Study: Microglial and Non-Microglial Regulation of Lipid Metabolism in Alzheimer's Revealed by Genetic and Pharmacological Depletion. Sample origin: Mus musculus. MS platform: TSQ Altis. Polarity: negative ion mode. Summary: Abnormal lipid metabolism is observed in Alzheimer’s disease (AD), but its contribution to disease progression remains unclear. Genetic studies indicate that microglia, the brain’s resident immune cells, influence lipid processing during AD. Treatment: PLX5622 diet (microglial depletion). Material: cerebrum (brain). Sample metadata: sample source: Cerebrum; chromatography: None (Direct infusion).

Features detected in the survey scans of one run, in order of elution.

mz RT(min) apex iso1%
952.9 0.69 5.6e4 -
856.9 0.69 4.1e4 -
959.6 0.69 3.2e4 -
920.8 0.69 3.2e4 -
623.6 0.69 3.1e4 -
969.1 0.69 2.8e4 -
856.4 0.69 2.5e4 -
606.1 0.69 1.6e4 -
887.5 0.70 5.7e4 -
870.5 0.70 4.3e4 -
819.5 0.70 4.2e4 -
927.6 0.70 4.1e4 -
982.9 0.70 2.9e4 -
663.4 0.72 5.7e4 -
695.4 0.72 4.4e4 -
817.2 0.72 4.0e4 -
771.5 0.72 3.9e4 -
962.8 0.72 2.9e4 -
904.0 0.72 2.5e4 -
995.0 0.72 2.5e4 -
742.1 0.72 2.3e4 -
761.9 0.72 2.0e4 -
609.3 0.74 3.5e4 -
532.3 0.74 3.0e4 -
919.0 0.74 2.7e4 -
978.2 0.74 2.6e4 -
577.0 0.74 2.6e4 -
916.2 0.74 2.5e4 -
621.7 0.74 2.2e4 -
784.7 0.75 5.5e4 -
861.0 0.75 4.8e4 -
799.4 0.75 4.5e4 -
607.3 0.75 3.6e4 -
972.1 0.75 3.4e4 -
736.9 0.75 3.4e4 -
612.6 0.75 2.8e4 -
971.0 0.75 2.6e4 -
873.2 0.75 2.3e4 -
624.5 0.75 2.3e4 -
839.0 0.77 4.6e4 -
